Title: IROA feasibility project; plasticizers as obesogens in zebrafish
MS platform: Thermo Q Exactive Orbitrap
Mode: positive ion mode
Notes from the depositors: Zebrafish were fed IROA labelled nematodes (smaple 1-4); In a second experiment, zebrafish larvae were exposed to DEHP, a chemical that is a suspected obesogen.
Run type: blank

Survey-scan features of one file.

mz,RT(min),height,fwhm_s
102.028,12.06,6.3e4,3
172.169,12.07,8.9e4,3
413.290,12.07,1.7e4,2
89.506,12.08,9.9e4,5
185.153,12.09,6.0e4,6
99.014,12.09,3.6e4,19
263.162,12.09,1.7e4,7
265.178,12.09,2.4e4,3
209.190,12.10,7.6e4,5
73.532,12.10,4.9e4,3
179.106,12.10,2.8e4,2
219.138,12.11,6.1e4,3
181.086,12.11,5.3e4,3
183.137,12.11,4.8e4,6
191.179,12.11,1.8e4,5
161.096,12.12,7.5e4,3
151.075,12.12,2.6e4,4
208.098,12.12,2.5e4,2
158.040,12.12,1.9e4,31
219.606,12.12,1.3e5,2
199.093,12.12,1.1e5,3
374.164,12.12,4.2e4,3
165.054,12.12,3.4e4,3
183.065,12.12,3.2e4,2
221.117,12.12,3.1e4,3
318.205,12.12,2.5e4,3
239.200,12.12,2.3e4,3
121.065,12.12,2.2e4,3
328.210,12.13,8.6e4,2
419.240,12.13,3.6e4,3
341.194,12.13,2.6e4,3
285.132,12.13,1.6e4,2
73.531,12.14,4.1e4,1
107.070,12.14,1.8e4,4
241.178,12.14,2.9e4,3
253.179,12.14,1.8e4,8
233.151,12.15,2.0e4,3
89.506,12.16,9.6e4,4
102.028,12.16,4.4e4,4
255.121,12.17,2.4e4,3
237.111,12.17,1.9e4,2
216.096,12.17,1.1e5,3
293.174,12.17,4.6e4,3
195.582,12.17,1.7e4,3
356.241,12.17,1.6e4,3
204.588,12.18,2.4e4,3
317.279,12.19,5.3e4,3
339.262,12.19,2.4e4,2
413.290,12.19,1.7e4,2
153.127,12.20,5.1e4,3
337.235,12.20,2.2e4,3
161.987,12.20,1.7e4,6
97.076,12.21,7.4e4,18
185.626,12.21,5.6e4,198
135.080,12.21,1.0e5,7
309.169,12.22,1.1e5,2
89.506,12.22,1.0e5,5
90.507,12.22,6.1e4,32
73.532,12.22,4.2e4,5
108.536,12.23,3.9e4,5
318.281,12.23,1.6e4,5
209.189,12.23,2.2e4,3
312.228,12.23,2.2e4,3
307.248,12.23,2.1e4,2
84.058,12.23,2.0e4,5
413.332,12.23,1.9e4,3
219.047,12.23,1.8e4,3
227.200,12.24,7.0e4,2
324.273,12.24,3.1e4,2
153.091,12.24,2.7e4,4
88.023,12.24,1.1e5,19
263.221,12.24,4.9e4,2
280.248,12.24,3.6e4,2
285.203,12.24,4.2e4,2
102.028,12.24,4.0e4,2
83.037,12.24,2.3e4,28
158.096,12.26,2.0e4,84
373.294,12.27,4.7e4,3
413.289,12.27,2.5e4,2
130.509,12.27,1.7e4,8
191.106,12.27,1.7e4,3
241.178,12.28,3.9e4,3
219.194,12.28,2.5e4,3
73.532,12.28,4.0e4,7
217.122,12.28,2.5e4,3
102.064,12.29,4.0e4,4
295.189,12.29,6.4e4,3
293.209,12.29,1.9e4,3
318.300,12.30,1.3e5,3
542.417,12.30,1.6e4,3
97.076,12.30,7.0e4,193
288.289,12.30,3.2e4,3
82.022,12.31,8.5e4,6
545.365,12.31,4.0e4,5
340.281,12.31,2.7e4,3
331.217,12.31,2.0e4,12
523.385,12.31,5.5e4,5
89.506,12.33,9.5e4,4
221.151,12.33,1.7e4,10
391.306,12.34,6.6e4,3
102.028,12.34,4.0e4,3
235.642,12.34,2.7e4,3
85.076,12.34,2.4e4,1
345.226,12.34,2.0e4,3
125.132,12.34,1.8e4,5
408.331,12.34,1.7e4,2
373.293,12.34,7.6e4,3
355.283,12.34,3.9e4,3
309.169,12.36,2.5e4,3
433.331,12.36,1.7e4,5
183.174,12.36,6.1e4,7
255.195,12.36,3.0e4,4
126.005,12.36,1.6e4,9
111.117,12.37,1.1e5,3
189.606,12.37,2.7e4,3
374.061,12.37,1.9e4,3
153.090,12.37,3.4e4,5
251.000,12.37,2.5e4,3
372.065,12.37,2.0e4,3
170.153,12.37,1.6e4,2
348.988,12.38,7.4e4,3
331.002,12.38,7.1e4,3
350.988,12.38,6.8e4,3
290.267,12.38,6.4e4,3
239.162,12.38,5.1e4,3
169.093,12.38,3.4e4,2
102.064,12.38,3.0e4,1
265.178,12.38,2.4e4,3
352.982,12.38,2.0e4,3
279.193,12.38,1.7e4,5
437.193,12.40,2.0e4,3
205.122,12.40,2.3e4,3
172.051,12.41,2.8e4,3
149.023,12.42,1.4e5,3
99.014,12.42,3.2e4,11
89.507,12.42,9.1e4,2
382.316,12.42,4.4e4,3
188.106,12.42,2.2e4,2
129.091,12.42,1.9e4,11
103.075,12.43,8.0e4,3
277.178,12.43,4.6e4,3
107.070,12.43,4.3e4,3
83.085,12.43,1.7e4,3
89.060,12.43,2.0e4,4
102.062,12.44,5.3e4,6
89.506,12.44,8.5e4,3
217.122,12.45,1.9e4,3
213.148,12.46,1.1e5,3
191.143,12.46,7.8e4,3
195.137,12.46,6.0e4,3
350.986,12.46,2.3e4,3
227.164,12.46,3.1e4,3
83.517,12.48,3.7e4,15
252.122,12.49,2.2e4,3
229.143,12.49,1.6e4,3
273.206,12.50,3.3e4,2
198.112,12.50,1.7e4,3
89.506,12.50,8.2e4,2
311.185,12.51,1.3e5,3
73.532,12.51,4.2e4,11
293.173,12.51,3.1e4,4
216.096,12.51,2.3e4,3
288.252,12.52,3.2e4,3
310.234,12.52,3.1e4,2
111.055,12.52,1.9e4,8
211.169,12.53,3.8e4,6
137.096,12.53,2.2e4,3
193.158,12.53,1.8e4,4
265.178,12.53,1.6e4,5
281.247,12.53,1.6e4,3
102.062,12.53,4.3e4,23
102.028,12.54,4.1e4,7
73.531,12.54,3.1e4,1
243.194,12.56,2.9e4,3
384.295,12.57,1.8e4,3
82.022,12.57,7.1e4,38
309.169,12.57,1.7e4,3
217.179,12.58,9.7e4,3
169.093,12.58,5.6e4,3
189.606,12.58,3.9e4,3
103.061,12.58,2.0e4,104
186.185,12.58,1.6e4,3
193.122,12.58,1.3e5,3
323.256,12.58,2.4e4,4
283.262,12.58,1.8e4,3
88.023,12.59,8.6e4,29
102.008,12.59,3.8e4,3
244.263,12.59,1.4e5,3
278.208,12.59,3.2e4,13
102.028,12.60,4.4e4,7
337.234,12.60,2.1e4,3
256.226,12.60,2.8e4,13
370.244,12.60,2.3e4,132
241.142,12.61,7.8e4,3
181.075,12.61,2.5e4,2
87.080,12.61,2.1e4,2
164.930,12.61,1.9e4,32
281.174,12.61,1.6e4,5
181.122,12.61,9.8e4,3
310.257,12.61,5.7e4,3
235.132,12.61,3.5e4,15
170.570,12.61,2.0e4,3
201.588,12.61,1.6e4,3
462.351,12.62,1.8e4,5
548.155,12.63,2.9e4,2
82.537,12.64,1.4e5,26
99.014,12.64,2.7e4,6
85.101,12.65,5.8e4,3
85.076,12.65,3.1e4,1
598.449,12.66,1.0e5,5
293.152,12.66,5.0e4,3
253.106,12.66,2.6e4,2
186.185,12.66,2.6e4,3
263.161,12.66,2.0e4,23
581.423,12.66,2.7e4,5
603.407,12.66,1.8e4,5
216.922,12.68,1.8e4,24
84.058,12.68,1.7e4,5
288.289,12.68,8.7e4,3
330.227,12.68,8.2e4,2
217.104,12.68,7.0e4,3
335.183,12.68,5.1e4,2
239.127,12.68,4.6e4,3
267.195,12.68,3.1e4,3
225.111,12.68,2.2e4,3
200.201,12.69,8.9e4,5
156.600,12.69,2.4e4,84
111.055,12.70,1.8e4,2
84.058,12.70,1.7e4,4
195.138,12.71,2.2e4,4
219.195,12.71,1.3e5,3
299.257,12.71,8.8e4,3
236.222,12.71,6.7e4,3
102.007,12.71,3.9e4,24
339.250,12.71,3.2e4,3
241.177,12.71,2.9e4,3
317.268,12.72,4.1e4,3
219.138,12.72,2.0e4,3
268.227,12.73,1.9e4,3
200.237,12.73,3.6e4,3
290.208,12.73,2.4e4,3
79.018,12.74,1.3e5,2
89.506,12.74,7.9e4,9
244.226,12.74,4.3e4,3
99.014,12.74,2.7e4,19
114.558,12.75,1.8e4,3
249.147,12.75,1.8e4,3
92.522,12.75,8.2e4,7
186.185,12.76,4.4e4,3
84.064,12.76,1.2e5,15
187.585,12.76,5.7e4,2
200.109,12.76,2.3e4,2
397.112,12.76,2.0e4,3
116.015,12.76,1.7e4,18
312.216,12.76,1.7e4,3
196.591,12.77,8.6e4,3
339.152,12.77,5.3e4,3
374.164,12.77,4.5e4,2
221.117,12.77,3.1e4,3
233.210,12.77,2.9e4,3
228.611,12.77,2.7e4,2
239.127,12.77,2.4e4,5
101.023,12.77,2.2e4,2
277.178,12.77,2.2e4,3
415.212,12.77,1.1e5,3
460.269,12.77,9.3e4,3
225.147,12.77,7.7e4,3
83.517,12.77,2.8e4,14
241.215,12.77,2.6e4,3
119.086,12.77,2.0e4,5
314.163,12.77,1.8e4,1
432.237,12.78,7.1e4,3
453.165,12.78,6.0e4,3
446.254,12.78,2.6e4,3
473.262,12.78,1.9e4,3
84.058,12.78,2.1e4,3
198.185,12.78,1.6e4,2
79.018,12.79,1.3e5,4
265.178,12.79,1.8e4,3
299.256,12.79,1.4e5,3
171.138,12.79,1.2e5,3
339.250,12.79,6.2e4,3
153.127,12.79,5.9e4,3
334.294,12.79,4.8e4,3
219.138,12.79,4.5e4,3
243.194,12.79,1.6e4,3
263.237,12.80,2.2e4,3
218.049,12.80,2.0e4,2
332.119,12.80,1.2e5,3
315.092,12.80,5.9e4,3
224.063,12.80,2.3e4,3
225.060,12.80,1.9e4,2
219.174,12.80,1.1e5,2
197.537,12.80,1.1e5,3
353.049,12.80,3.6e4,3
198.535,12.80,1.6e4,3
235.132,12.81,2.4e4,5
261.181,12.82,1.9e4,2
205.158,12.82,3.7e4,33
183.174,12.83,4.5e4,6
299.185,12.83,2.3e4,2
382.316,12.83,1.7e4,2
79.018,12.84,1.2e5,2
89.506,12.85,7.7e4,3
245.150,12.85,3.4e4,20
239.164,12.85,1.7e4,3
84.058,12.85,1.7e4,2
353.143,12.85,4.5e4,13
112.037,12.85,1.7e4,6
616.460,12.86,1.6e4,4
244.226,12.86,4.1e4,3
249.182,12.87,1.3e5,3
79.018,12.87,1.2e5,3
272.257,12.87,2.5e4,3
457.203,12.87,1.8e4,3
92.522,12.87,7.6e4,32
200.201,12.88,1.1e5,3
321.262,12.88,2.7e4,2
239.127,12.88,1.9e4,3
244.154,12.88,1.7e4,3
227.128,12.89,1.2e5,2
249.109,12.89,8.6e4,3
227.164,12.89,8.3e4,3
89.506,12.89,7.6e4,3
338.289,12.89,4.0e4,3
209.154,12.89,3.8e4,4
84.058,12.89,1.9e4,3
343.244,12.89,1.9e4,3
572.436,12.90,3.2e4,7
445.312,12.90,1.8e4,4
243.194,12.90,1.7e4,3
423.330,12.90,1.7e4,3
288.289,12.90,5.9e4,3
167.107,12.90,3.9e4,3
231.158,12.91,5.7e4,3
267.195,12.91,1.7e4,4
253.141,12.91,5.3e4,3
186.185,12.91,2.0e4,3
277.237,12.92,1.3e5,2
299.219,12.92,1.3e5,2
294.262,12.92,1.3e5,2
233.153,12.92,1.8e4,4
102.028,12.92,4.2e4,19
187.148,12.92,1.9e4,28
528.407,12.93,7.3e4,5
379.303,12.93,2.3e4,4
84.058,12.94,1.9e4,2
182.009,12.95,2.2e4,3
258.279,12.95,1.4e5,3
265.178,12.95,9.0e4,3
185.153,12.95,7.9e4,12
198.624,12.95,2.8e4,3
84.058,12.96,2.3e4,10
657.497,12.96,1.9e4,5
405.224,12.96,1.7e4,5
207.630,12.96,1.8e4,3
361.232,12.96,1.6e4,3
334.294,12.97,1.3e5,3
263.236,12.97,6.4e4,3
244.263,12.97,2.4e4,3
234.161,12.97,2.1e4,2
396.242,12.97,1.8e4,2
287.222,12.97,2.3e4,3
179.179,12.97,1.7e4,6
656.491,12.98,4.3e4,5
271.166,12.98,1.7e4,3
484.382,12.98,1.2e5,6
250.238,12.98,7.9e4,3
89.506,12.98,6.4e4,1
107.070,12.98,3.7e4,2
167.142,12.98,2.6e4,9
278.268,12.98,2.2e4,2
337.162,12.98,1.6e4,3
200.201,12.99,4.4e4,3
467.356,12.99,2.0e4,5
241.107,12.99,7.3e4,2
215.163,12.99,6.8e4,3
127.111,12.99,3.8e4,3
237.146,12.99,2.0e4,4
286.309,13.00,3.5e4,3
89.506,13.00,7.7e4,3
233.190,13.00,1.1e5,3
227.200,13.02,7.7e4,3
170.056,13.02,3.3e4,3
79.018,13.02,1.2e5,7
223.169,13.02,4.9e4,35
445.312,13.02,3.4e4,8
378.212,13.02,2.9e4,3
102.054,13.02,2.2e4,7
209.190,13.02,1.9e4,4
383.165,13.02,1.7e4,2
84.064,13.03,1.3e5,14
423.330,13.03,3.3e4,5
309.283,13.03,1.9e4,4
241.215,13.03,1.6e4,3
256.263,13.03,4.8e4,4
302.232,13.03,1.9e4,26
316.284,13.04,2.7e4,3
177.127,13.04,1.7e4,3
281.171,13.04,9.0e4,3
